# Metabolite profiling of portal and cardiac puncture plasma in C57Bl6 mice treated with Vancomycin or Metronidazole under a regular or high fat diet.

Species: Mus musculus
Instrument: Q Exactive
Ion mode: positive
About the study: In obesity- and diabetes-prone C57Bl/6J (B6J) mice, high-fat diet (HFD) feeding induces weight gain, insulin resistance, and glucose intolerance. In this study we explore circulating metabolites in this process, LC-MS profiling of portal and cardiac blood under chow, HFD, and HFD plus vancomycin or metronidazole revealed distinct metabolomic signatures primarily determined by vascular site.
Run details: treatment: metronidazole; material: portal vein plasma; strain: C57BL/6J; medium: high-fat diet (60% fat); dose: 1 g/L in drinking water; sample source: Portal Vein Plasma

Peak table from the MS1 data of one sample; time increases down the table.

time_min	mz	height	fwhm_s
1.76	483.253	1.9e6	5
1.76	218.137	1.8e6	7
1.76	364.230	1.2e6	5
1.76	327.214	1.1e6	6
1.76	332.204	9.9e5	4
1.76	437.212	8.4e5	6
1.76	203.127	6.6e5	5
1.76	325.198	5.9e5	4
1.76	156.137	5.0e5	3
1.76	623.611	4.6e5	4
1.76	401.251	4.4e5	3
1.76	255.194	3.9e5	5
1.76	178.085	3.2e5	2
1.76	534.326	2.9e5	2
1.76	83.616	2.7e5	1
1.76	655.271	2.4e5	2
1.76	594.577	2.2e5	2
1.76	375.271	2.3e6	3
1.76	417.282	2.0e6	6
1.76	378.209	1.8e6	3
1.76	392.261	1.2e6	3
1.76	333.188	6.9e5	3
1.76	210.148	6.3e5	3
1.76	397.219	6.0e5	4
1.76	306.225	4.7e5	4
1.76	139.111	4.2e5	5
1.76	448.184	4.1e5	3
1.76	272.184	3.4e5	3
1.76	279.111	3.3e5	2
1.76	165.090	3.3e5	2
1.76	631.234	2.9e5	3
1.76	115.075	2.5e5	6
1.77	357.261	2.3e6	3
1.77	276.215	2.2e6	5
1.77	357.224	1.3e6	3
1.77	273.204	1.1e6	3
1.77	550.356	9.9e5	3
1.77	375.235	9.5e5	7
1.77	407.281	4.7e5	3
1.77	311.219	2.9e5	3
1.77	83.084	2.9e5	1
1.77	316.181	2.4e5	2
1.77	284.184	2.2e5	2
1.77	228.158	1.3e6	4
1.77	304.173	8.2e5	3
1.77	372.280	5.6e5	3
1.77	268.153	3.4e5	4
1.78	390.209	2.1e6	4
1.78	350.215	2.0e6	4
1.78	423.211	9.1e5	2
1.78	364.194	8.3e5	3
1.78	329.147	3.4e5	5
1.78	365.190	2.9e5	2
1.78	469.238	1.7e6	4
1.78	97.101	1.2e6	3
1.78	221.152	8.8e5	5
1.78	378.246	8.1e5	4
1.78	221.116	6.8e5	4
1.78	83.084	6.4e5	2
1.78	409.180	4.9e5	4
1.78	551.359	4.1e5	2
1.78	339.214	4.1e5	4
1.78	365.234	3.0e5	3
1.79	419.225	1.8e6	3
1.79	641.255	1.1e6	6
1.79	341.229	8.7e5	6
1.79	143.106	8.4e5	3
1.79	318.189	7.0e5	5
1.79	311.182	6.8e5	4
1.79	295.188	5.2e5	5
1.79	279.157	5.2e5	6
1.79	336.199	4.6e5	3
1.79	159.940	4.2e5	3
1.79	309.204	3.4e5	3
1.79	508.204	3.4e5	3
1.79	184.985	3.4e5	3
1.79	320.241	1.6e6	3
1.79	376.193	1.1e6	3
1.79	473.272	9.9e5	4
1.79	359.240	9.3e5	3
1.79	491.282	7.4e5	2
1.79	538.516	6.1e5	2
1.79	480.210	4.8e5	5
1.79	293.172	3.8e5	5
1.79	362.214	3.5e5	4
1.79	304.246	3.1e5	3
1.79	399.211	2.2e5	2
1.79	406.313	2.4e6	3
1.79	441.206	1.5e6	2
1.79	399.248	1.5e6	3
1.79	455.222	1.5e6	3
1.79	295.115	1.2e6	11
1.79	109.101	1.1e6	6
1.79	237.111	8.6e5	3
1.79	418.218	7.0e5	4
1.79	237.147	6.7e5	5
1.79	313.139	5.6e5	3
1.79	470.241	4.9e5	2
1.79	639.766	3.6e5	1
1.79	219.100	2.2e5	2
1.80	476.281	1.1e6	4
1.80	269.127	1.0e6	7
1.80	508.309	9.9e5	3
1.80	107.085	7.7e5	5
1.80	388.202	6.3e5	5
1.80	423.196	5.7e5	5
1.80	362.178	3.4e5	4
1.80	135.080	3.5e6	9
1.80	225.147	1.3e6	5
1.80	397.198	1.2e6	17
1.80	281.172	1.1e6	5
1.80	256.153	1.1e6	8
1.80	283.150	8.7e5	3
1.80	322.183	6.5e5	3
1.80	262.199	5.0e5	3
1.80	282.168	4.5e5	7
1.80	181.121	4.4e5	4
1.80	350.178	4.2e5	2
1.80	333.152	3.6e5	2
1.80	284.184	3.4e5	1
1.81	422.236	3.3e6	4
1.81	223.131	2.2e6	5
1.81	437.190	1.8e6	3
1.81	254.137	8.9e5	5
1.81	427.191	7.9e5	2
1.81	522.324	7.6e5	2
1.81	273.132	3.6e5	5
1.81	513.263	3.5e5	2
1.81	157.085	2.3e6	3
1.81	278.194	1.9e6	4
1.81	369.222	1.5e6	3
1.81	227.163	1.3e6	4
1.81	260.184	1.1e6	3
1.81	285.092	5.6e5	2
1.81	433.261	4.7e5	2
1.82	338.339	3.1e6	3
1.82	245.173	3.1e6	3
1.82	228.194	2.6e6	3
1.82	244.189	1.9e6	3
1.82	73.544	5.5e5	2
1.82	208.168	5.4e5	1
1.82	392.298	5.3e5	2
1.82	408.256	5.1e5	2
1.82	136.083	4.9e5	7
1.82	413.175	4.4e5	1
1.82	391.193	3.8e5	2
1.82	136.021	2.0e6	4
1.82	423.239	8.5e5	4
1.82	175.096	8.2e5	3
1.82	270.168	6.4e5	6
1.82	511.323	5.3e5	1
1.82	409.223	4.7e5	3
1.82	159.941	3.9e5	6
1.82	298.134	3.2e5	2
1.82	70.994	3.1e5	2
1.83	460.266	2.3e6	3
1.83	547.345	1.2e6	4
1.83	335.230	1.1e6	3
1.83	405.209	1.0e6	5
1.83	453.164	5.6e5	3
1.83	83.085	5.5e5	2
1.83	522.221	5.1e5	2
1.83	111.080	3.5e5	3
1.83	373.183	2.5e6	3
1.83	269.135	2.4e6	3
1.83	331.209	1.4e6	4
1.83	480.277	1.3e6	3
1.83	267.157	1.2e6	7
1.83	569.325	5.6e5	3
1.83	298.199	2.8e5	2
1.83	78.802	1.0e6	3
1.83	361.219	9.4e5	4
1.83	248.184	9.3e5	4
1.83	611.245	8.3e5	2
1.83	125.059	5.1e5	2
1.83	533.329	4.4e5	3
1.83	169.121	3.5e5	6
1.84	231.158	3.5e6	4
1.84	313.199	3.3e6	6
1.84	295.149	3.1e6	3
1.84	529.334	2.7e6	3
1.84	408.220	2.1e6	3
1.84	286.163	1.3e6	3
1.84	404.205	1.3e6	3
1.84	359.167	1.2e6	3
1.84	425.250	9.1e5	3
1.84	198.184	7.1e5	5
1.84	371.180	6.2e5	2
1.84	273.181	5.2e5	2
1.84	494.293	4.5e5	3
1.84	302.194	2.7e5	9
1.84	478.194	3.4e6	3
1.84	242.137	1.9e6	5
1.84	211.132	1.8e6	6
1.84	387.177	1.5e6	3
1.84	288.179	1.4e6	4
1.84	394.204	1.0e6	3
1.84	515.319	9.7e5	4
1.84	139.111	8.6e5	4
1.84	420.219	7.5e5	5
1.84	625.260	7.2e5	4
1.84	193.121	7.1e5	4
1.84	143.069	5.1e5	2
1.84	323.181	4.8e5	3
1.84	311.124	4.6e5	3
1.84	463.251	4.3e5	2
1.84	548.348	4.3e5	2
1.84	209.152	4.0e5	4
1.84	357.213	3.7e5	3
1.85	188.127	2.3e6	3
1.85	265.142	5.3e5	5
1.85	73.264	4.5e5	2
1.85	142.094	3.1e5	1
1.85	317.193	1.0e6	3
1.85	157.121	7.9e5	5
1.85	251.126	6.9e5	7
1.85	147.064	5.7e5	2
1.85	133.100	5.4e5	2
1.86	179.106	8.3e5	4
1.86	380.189	6.0e5	3
1.86	391.266	5.0e5	3
1.86	739.109	4.5e5	2
1.86	346.255	4.1e5	6
1.86	232.161	3.8e5	3
1.86	299.146	3.1e5	1
1.86	119.085	3.3e6	3
1.86	341.191	2.7e6	3
1.86	299.183	2.3e6	7
1.86	197.116	1.9e6	6
1.86	364.267	1.4e6	3
1.86	243.194	1.2e6	5
1.86	129.054	7.3e5	2
1.86	429.282	7.1e5	5
1.86	192.137	6.1e5	2
1.86	304.173	5.7e5	1
1.86	151.111	4.9e5	2
1.86	442.203	4.6e5	3
1.86	447.292	3.9e5	4
1.86	494.189	3.9e5	1
1.86	189.130	2.6e5	3
1.87	374.140	2.5e6	2
1.87	350.324	5.0e5	3
1.87	378.355	4.2e5	2
1.87	75.176	4.0e5	1
1.87	626.263	3.5e5	3
1.87	137.059	2.6e6	2
1.87	199.132	2.0e6	3
1.87	244.153	1.7e6	5
1.87	250.163	7.9e5	2
1.87	364.339	7.7e5	2
1.87	333.188	7.3e5	3
1.87	111.043	7.0e5	3
1.87	432.257	4.3e5	2
1.87	259.138	4.2e5	2
1.87	93.069	3.5e5	2
1.87	86.096	2.9e5	3
1.88	501.303	2.8e6	4
1.88	304.209	2.0e6	3
1.88	137.095	1.5e6	6
1.88	519.314	1.2e6	4
1.88	483.292	1.2e6	3
1.88	279.017	1.1e6	3
1.88	492.210	8.5e5	3
1.88	310.059	7.5e5	4
1.88	191.163	6.3e5	2
1.88	345.152	6.0e5	4
1.88	309.166	4.9e5	3
1.88	129.090	4.0e5	4
1.88	254.145	3.6e5	9
1.88	205.121	3.3e5	2
1.88	212.135	3.1e5	2
1.88	513.264	3.0e5	2
1.88	190.106	1.5e6	3
1.88	267.119	1.2e6	3
1.88	121.064	1.0e6	5
1.88	536.340	8.8e5	3
1.88	115.038	6.9e5	2
1.88	163.074	6.5e5	5
1.88	226.106	6.0e5	2
1.88	214.106	5.6e5	3
1.88	541.295	5.3e5	2
1.88	375.143	4.8e5	2
1.88	466.261	4.1e5	3
1.88	87.044	3.3e5	2
1.88	440.308	3.3e5	2
1.88	391.281	3.2e5	3
1.88	282.028	3.0e5	2
1.88	155.106	2.5e6	14
1.88	113.059	2.2e6	2
1.88	595.251	2.0e6	3
1.88	415.266	9.7e5	3
1.88	71.794	8.4e5	2
1.88	249.204	6.1e5	2
1.88	332.240	5.4e5	2
1.88	446.243	5.1e5	2
1.88	95.049	4.9e5	3
1.88	219.100	4.4e5	1
1.88	343.149	3.4e5	2
1.88	256.115	3.3e5	3
1.88	234.168	3.1e5	2
1.89	141.054	3.4e6	5
1.89	219.121	1.0e6	4
1.89	251.162	9.1e5	4
1.89	319.282	8.2e5	2
1.89	505.298	6.4e5	2
1.89	217.142	5.7e5	3
1.89	352.318	5.4e5	3
1.89	74.096	4.6e5	3
1.89	457.180	4.6e5	2
1.89	333.297	3.8e5	2
1.89	376.230	3.5e5	2
1.89	225.111	2.9e6	5
1.89	81.069	1.5e6	3
1.89	261.204	1.1e6	4
1.89	149.059	1.0e6	4
1.89	336.308	1.0e6	2
1.89	347.204	9.1e5	4
1.89	260.148	8.6e5	3
1.89	165.090	7.9e5	6
1.89	387.085	7.4e5	2
1.89	100.075	4.8e5	2
1.89	392.188	3.8e5	2
1.89	357.151	3.4e5	3
1.89	405.245	3.0e5	4
1.90	445.240	1.9e6	3
1.90	487.287	1.4e6	3
1.90	158.153	1.1e6	2
1.90	258.205	1.1e6	3
1.90	319.228	9.4e5	2
1.90	358.146	8.7e5	3
1.90	491.282	8.1e5	3
1.90	301.162	8.1e5	10
1.90	599.246	7.8e5	3
1.90	385.182	7.2e5	4
1.90	433.276	5.9e5	2
1.90	448.230	4.9e5	2
1.90	469.276	4.3e5	2
1.90	70.010	4.2e5	2
1.90	477.267	4.2e5	2
1.90	393.162	4.2e5	1
1.90	85.028	4.1e5	3
1.90	391.193	4.0e5	2
1.90	388.202	3.9e5	3
1.90	197.080	3.7e5	3
1.90	361.173	3.6e5	2
1.90	232.153	3.2e6	1
1.90	631.271	1.9e6	2
1.90	473.272	1.9e6	3
1.90	441.245	1.7e6	4
1.90	209.077	1.7e6	2
1.90	431.225	1.5e6	3
1.90	401.250	1.4e6	2
1.90	427.230	1.3e6	3
1.90	413.214	1.3e6	3
1.90	403.193	8.4e5	2
1.90	431.203	7.5e5	3
1.90	455.260	6.8e5	3
1.90	448.251	6.4e5	2
1.90	419.261	6.1e5	2
1.91	105.069	2.5e6	2
1.91	81.069	2.0e6	2
1.91	133.064	1.7e6	2
1.91	459.256	1.7e6	5
1.91	118.064	1.6e6	4
1.91	387.235	1.5e6	2
1.91	346.166	1.4e6	2
1.91	303.178	1.1e6	4
1.91	127.111	1.0e6	2
1.91	211.095	9.7e5	3
1.91	79.054	9.3e5	3
1.91	97.064	7.8e5	2
1.91	297.204	7.3e5	3
1.91	166.085	6.1e5	3
1.91	265.178	5.0e5	2
1.91	101.059	4.4e5	6
1.91	462.265	4.3e5	3
1.91	389.178	3.3e5	2
1.91	639.778	2.3e5	4
1.91	432.182	2.9e6	2
1.91	414.171	2.8e6	2
1.91	237.147	2.2e6	2
1.91	125.059	1.6e6	3
1.91	345.188	1.5e6	2
1.91	127.075	1.2e6	5
1.91	373.219	1.2e6	4
1.91	331.173	8.8e5	3
1.91	258.168	8.2e5	3
1.91	149.095	8.0e5	3
1.91	210.111	7.7e5	2
1.91	181.085	7.6e5	5
1.91	394.350	6.9e5	3
1.91	265.142	5.6e5	1
1.91	101.023	4.4e5	2
1.91	270.205	4.0e5	2
1.91	647.153	3.5e5	5
1.92	283.188	3.4e6	2
1.92	195.101	2.8e6	5
1.92	248.148	2.4e6	3
1.92	177.090	2.2e6	5
1.92	359.204	1.6e6	3
